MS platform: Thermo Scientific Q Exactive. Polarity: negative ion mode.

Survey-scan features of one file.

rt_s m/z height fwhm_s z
589 147.031 1.0e5 22 -
589 130.115 1.0e5 13 -
589 150.002 7.8e4 274 -
589 222.021 7.5e4 7 -
589 254.036 6.6e4 6 -
589 112.999 4.6e4 47 -
589 441.153 4.0e4 11 -
591 221.093 2.4e5 10 1
591 223.798 1.4e5 18 -
591 130.042 1.1e5 8 -
591 114.019 8.3e4 160 -
591 156.965 8.0e4 26 -
591 132.045 7.3e4 21 -
591 172.142 5.3e4 35 -
591 170.082 5.2e4 13 -
591 138.987 4.3e4 13 -
591 399.142 4.0e4 18 -
591 239.128 3.8e4 10 -
591 181.014 3.7e4 8 -
592 94.925 2.6e5 73 -
592 130.105 1.2e5 21 -
594 294.093 7.1e4 25 -
594 180.926 5.6e4 17 -
594 222.936 4.5e4 76 -
594 189.953 4.3e4 51 -
595 106.041 2.3e5 38 -
595 191.034 7.9e4 52 -
595 74.962 5.7e4 28 -
595 155.071 4.0e4 24 -
595 158.061 3.9e4 44 -
596 218.093 1.1e5 32 -
598 162.960 4.0e4 23 -
601 158.939 8.5e4 21 -
601 122.024 5.1e4 21 -
601 190.121 3.7e4 21 -
602 141.070 9.8e4 21 -
602 221.104 7.5e4 35 -
602 139.087 6.8e4 13 -
602 89.051 4.1e4 44 -
605 135.971 2.9e5 58 -
605 154.947 2.2e5 58 -
605 118.030 8.4e4 89 -
605 173.957 4.9e4 32 -
605 176.983 4.6e4 21 -
606 172.958 4.2e5 51 -
606 123.989 1.0e5 26 -
606 127.001 8.8e4 21 -
606 256.995 7.8e4 19 -
606 232.979 7.1e4 23 -
606 216.902 4.3e4 6 -
608 132.982 1.2e5 23 -
608 236.992 4.6e4 20 -
609 196.994 1.6e5 50 -
609 283.028 5.8e4 17 -
609 145.040 4.0e4 54 -
611 152.996 5.3e4 14 -
612 87.020 1.4e5 31 -
612 151.040 1.0e5 278 -
612 200.023 1.0e5 31 -
612 233.154 8.7e4 13 -
612 219.007 6.2e4 20 -
612 174.056 5.6e4 28 -
612 76.012 4.9e4 28 -
612 153.922 4.5e4 27 -
614 219.077 1.3e5 23 -
614 252.083 1.3e5 21 -
614 265.075 1.2e5 22 -
614 254.143 9.0e4 7 -
614 139.015 8.1e4 31 -
614 355.093 8.0e4 20 -
614 194.955 6.4e4 7 -
614 273.099 6.4e4 14 -
614 180.037 5.5e4 42 -
614 227.059 5.5e4 10 -
614 352.213 5.2e4 8 -
614 278.000 5.1e4 20 -
614 145.098 4.6e4 6 -
614 177.967 4.1e4 27 -
614 88.997 3.9e4 48 -
614 138.860 3.8e4 6 -
615 168.066 3.5e5 22 1
615 294.179 2.9e5 22 -
615 246.066 2.7e5 21 -
615 306.049 1.7e5 15 -
615 338.164 1.5e5 14 -
615 214.069 1.2e5 15 -
615 150.056 1.2e5 31 -
615 148.906 1.1e5 23 -
615 299.138 1.1e5 14 -
615 235.072 9.8e4 30 -
615 254.075 8.5e4 8 -
615 323.156 7.7e4 15 -
615 169.833 7.4e4 18 -
615 130.281 6.3e4 12 -
615 131.071 6.1e4 6 -
615 304.052 5.7e4 12 -
615 425.175 5.1e4 8 -
615 227.058 4.8e4 16 -
615 190.051 4.6e4 24 -
616 359.150 3.8e5 14 1
616 170.080 2.8e5 18 -
616 336.148 2.4e5 17 1
616 215.065 2.0e5 18 -
616 430.223 1.8e5 12 -
616 269.121 1.5e5 14 1
616 314.155 1.2e5 18 -
616 370.079 8.8e4 22 -
616 512.226 8.6e4 8 -
616 267.090 8.0e4 15 -
616 159.066 6.9e4 39 -
616 273.102 5.7e4 13 -
616 251.101 4.6e4 6 -
616 436.240 4.4e4 8 -
616 309.170 4.4e4 13 -
616 116.043 4.3e4 38 -
616 240.996 4.2e4 13 -
616 181.035 4.2e4 32 -
616 120.057 4.1e4 31 -
618 131.138 3.7e5 17 -
618 188.046 2.9e5 17 -
618 343.172 2.8e5 14 1
618 286.088 2.2e5 18 -
618 317.139 2.1e5 15 -
618 224.803 1.8e5 20 -
618 123.048 1.8e5 22 -
618 399.142 1.2e5 11 -
618 227.075 1.0e5 18 -
618 365.167 1.0e5 14 -
618 222.021 1.0e5 14 -
618 190.042 9.7e4 12 -
618 441.153 9.5e4 17 -
618 161.035 8.1e4 55 -
618 226.801 7.8e4 22 -
618 214.833 7.7e4 10 -
618 123.020 6.6e4 25 -
618 223.798 6.0e4 8 -
618 198.892 5.3e4 18 -
618 128.045 4.6e4 64 -
619 73.029 4.0e5 6 -
619 136.863 3.6e5 18 -
619 219.020 2.1e5 14 -
619 155.874 1.9e5 31 -
619 204.055 1.9e5 21 -
619 414.246 1.3e5 11 -
619 167.836 1.1e5 14 -
619 423.286 1.1e5 10 -
619 141.070 1.0e5 37 -
619 308.044 8.2e4 12 -
619 235.181 7.4e4 31 -
619 248.054 7.4e4 11 -
619 215.015 7.1e4 25 -
619 251.111 6.6e4 12 -
619 164.035 6.3e4 7 -
619 167.071 5.6e4 32 -
619 157.871 5.3e4 15 -
620 147.946 2.5e5 96 -
620 233.056 1.7e5 17 -
620 228.064 1.4e5 15 -
620 221.018 9.3e4 15 -
620 377.122 9.0e4 12 -
620 123.989 7.0e4 8 -
620 150.948 6.8e4 69 -
620 264.032 6.7e4 20 -
620 118.005 6.3e4 20 -
620 118.051 4.1e4 54 -
622 146.908 2.8e5 38 -
622 116.972 2.5e5 93 -
622 87.009 1.8e5 123 -
622 149.944 1.1e5 78 -
622 294.093 9.6e4 21 -
622 288.085 9.1e4 17 -
622 212.834 8.6e4 20 -
622 136.862 7.6e4 22 -
622 274.096 7.4e4 18 -
622 134.024 4.7e4 42 -
622 105.979 4.6e4 22 -
622 135.956 4.3e4 33 -
622 147.066 4.2e4 20 -
622 124.004 3.7e4 74 -
623 224.165 4.0e5 35 -
623 157.872 6.9e4 54 -
623 136.040 6.3e4 66 -
623 251.161 5.0e4 17 -
623 123.858 4.6e4 35 -
623 221.800 4.4e4 24 -
623 186.077 4.4e4 7 -
625 77.015 2.3e5 13 -
625 137.035 1.3e5 17 -
625 120.016 1.1e5 72 -
625 117.056 6.8e4 14 -
625 354.102 6.6e4 14 -
625 159.015 5.2e4 14 -
625 129.993 5.0e4 14 -
625 138.860 4.8e4 13 -
625 105.955 4.3e4 30 -
625 232.951 4.2e4 20 -
626 130.051 1.5e5 10 -
626 118.969 9.4e4 89 -
626 121.014 8.8e4 25 -
626 137.024 8.2e4 39 -
626 233.154 7.9e4 125 -
626 99.009 7.8e4 42 -
626 213.015 6.9e4 21 -
626 176.981 6.4e4 72 -
626 112.040 5.8e4 41 -
626 312.038 4.2e4 14 -
627 138.019 3.6e5 344 -
627 128.072 2.7e5 35 -
627 143.991 1.8e5 32 -
627 328.069 9.9e4 22 -
627 122.024 6.5e4 11 -
627 225.169 6.2e4 20 -
627 84.009 5.6e4 8 -
627 171.020 4.6e4 154 -
629 116.035 3.6e5 13 -
629 117.019 3.0e5 73 -
629 74.024 1.2e5 22 -
629 165.022 6.7e4 14 -
629 152.035 6.7e4 7 -
629 221.030 5.5e4 24 -
629 177.967 3.9e4 71 -
629 162.960 3.8e4 52 -
630 90.971 1.7e5 43 -
630 214.083 6.8e4 42 -
632 198.954 7.3e4 25 -
632 188.939 6.1e4 40 -
633 108.937 5.2e4 58 -
635 286.078 2.7e5 9 -
635 77.015 2.2e5 17 -
635 175.984 1.9e5 37 -
635 196.025 1.5e5 44 -
635 112.985 1.3e5 144 -
635 301.120 8.5e4 10 -
635 151.061 7.4e4 13 -
635 268.068 5.6e4 10 -
635 270.039 4.8e4 38 -
636 244.031 1.5e5 11 -
636 173.957 4.0e4 21 -
637 149.043 1.5e5 16 -
637 100.040 1.4e5 17 -
637 290.055 1.0e5 36 -
637 188.036 8.9e4 28 -
637 141.071 8.8e4 18 -
637 149.040 7.6e4 14 -
637 346.025 5.4e4 44 -
637 122.025 4.9e4 13 -
637 312.050 4.5e4 39 -
637 232.026 4.4e4 32 -
637 217.106 4.4e4 20 -
639 199.055 3.8e5 14 -
639 146.046 1.9e5 13 -
639 206.002 1.5e5 39 -
639 222.012 1.0e5 33 -
639 264.022 8.8e4 35 -
639 372.058 3.7e4 41 -
640 147.986 2.8e5 16 -
640 319.077 7.3e4 28 -
640 102.019 5.4e4 16 -
642 306.033 1.5e5 17 -
642 101.981 6.3e4 81 -
643 148.101 1.6e5 20 -
645 130.039 3.0e5 10 -
645 388.036 4.8e4 42 -
646 123.989 1.1e5 65 -
652 332.145 2.9e5 21 1
652 233.021 2.0e5 35 -
652 136.891 1.4e5 34 -
652 204.970 7.0e4 59 -
652 207.999 4.5e4 42 -
653 211.882 4.0e4 61 -
655 135.895 4.6e4 21 -
661 141.070 1.1e5 23 -
661 217.104 5.6e4 72 -
665 141.071 1.1e5 9 -
665 217.106 5.5e4 9 -
667 140.964 1.2e5 12 -
667 176.983 4.1e4 67 -
671 246.981 5.4e4 48 -
671 322.967 4.3e4 41 -
673 256.995 1.6e5 42 -
673 192.958 1.1e5 105 -
673 216.900 7.0e4 25 -
673 240.964 5.3e4 60 -
673 338.998 4.4e4 24 -
674 77.015 9.3e4 9 -
674 219.977 4.3e4 43 -
675 140.963 1.1e5 15 -
681 180.143 2.0e5 7 -
681 284.051 1.2e5 37 -
683 141.070 1.3e5 28 -
683 77.015 9.6e4 9 -
683 217.104 8.6e4 26 -
683 130.134 7.3e4 18 -
684 265.044 3.1e5 26 1
684 182.073 8.0e4 24 1
684 181.064 7.3e4 23 -
684 193.911 4.9e4 80 -
684 276.054 4.9e4 29 -
684 148.970 4.7e4 26 -
684 187.107 4.5e4 110 -
686 338.056 2.7e5 19 1
686 182.070 1.4e5 24 1
686 278.034 1.2e5 20 1
686 141.071 1.1e5 22 -
686 344.073 1.1e5 29 -
686 420.059 9.9e4 19 -
686 459.108 4.7e4 17 -
687 322.078 1.2e5 20 1
687 217.106 7.8e4 22 -
687 360.038 7.8e4 19 -
687 236.024 7.5e4 23 -
687 361.141 5.1e4 20 -
687 278.043 5.0e4 27 -
689 124.984 1.8e5 10 -
689 184.032 5.4e4 9 -
691 299.006 2.3e5 37 1
691 220.996 1.9e5 37 1
691 234.976 1.6e5 74 -
691 283.028 1.2e5 42 -
691 223.020 1.1e5 64 -
691 236.992 8.1e4 42 -
691 314.946 6.3e4 37 -
691 115.004 5.0e4 24 -
691 381.009 5.0e4 38 -
691 202.987 4.8e4 38 -
693 202.026 4.2e5 39 1
693 140.964 1.3e5 16 -
693 374.992 1.1e5 17 -
693 216.901 9.7e4 28 -
693 359.015 7.9e4 26 -
693 236.971 6.9e4 38 -
693 200.935 3.7e4 19 -
694 76.012 5.3e4 78 -
696 179.990 2.0e5 8 1
696 88.004 1.2e5 14 -
696 77.015 1.1e5 14 -
696 94.972 7.0e4 115 -
696 213.013 4.0e4 12 -
697 297.157 4.0e5 8 -
697 254.170 2.6e5 7 -
697 163.040 2.6e5 27 1
697 132.982 2.5e5 19 -
697 281.039 2.3e5 8 -
697 146.046 1.9e5 9 -
697 119.050 1.9e5 27 -
697 93.034 1.8e5 34 -
697 360.152 9.9e4 8 -
697 380.163 8.8e4 7 -
697 237.091 8.4e4 7 -
697 156.121 7.4e4 7 -
697 320.047 6.8e4 7 -
697 383.137 6.7e4 7 -
697 211.109 5.3e4 6 -
697 122.024 5.2e4 58 -
697 426.073 4.8e4 7 -
697 278.064 4.6e4 7 -
697 130.051 4.4e4 11 -
699 259.057 4.3e5 8 -
699 383.122 3.6e5 24 1
699 278.000 3.0e5 31 -
699 199.055 2.5e5 23 1
699 221.951 1.5e5 10 -
699 111.020 1.4e5 67 -
699 334.137 1.2e5 8 -
699 94.030 1.1e5 10 -
699 108.022 1.0e5 10 -
699 182.009 1.0e5 6 -
699 132.030 8.6e4 7 -
699 182.057 8.6e4 6 -
699 501.216 8.4e4 7 -
699 134.061 8.2e4 11 -
699 354.032 7.5e4 8 -
699 148.040 7.4e4 39 -
699 263.016 6.2e4 7 -
699 221.066 5.8e4 6 -
699 141.030 5.6e4 7 -
699 109.029 5.4e4 8 -
699 82.030 5.3e4 10 -
699 201.113 5.1e4 13 -
699 152.071 5.0e4 6 -
699 199.097 4.8e4 9 -
699 399.117 4.6e4 6 -
699 425.007 4.5e4 6 -
699 432.083 4.3e4 7 -
699 399.096 4.0e4 7 -
699 96.960 3.8e4 9 -
700 420.105 3.0e5 8 1
700 126.019 2.0e5 14 -
700 208.985 1.8e5 6 -
700 143.071 1.2e5 259 -
700 405.104 1.2e5 26 -
700 232.038 9.4e4 7 -
700 398.123 8.5e4 11 -
700 327.063 8.5e4 6 -
700 126.003 8.3e4 6 -
700 425.123 6.1e4 17 -
700 183.974 4.1e4 6 -
700 414.129 4.0e4 14 -
700 110.025 3.9e4 39 -
701 202.048 2.9e5 33 1
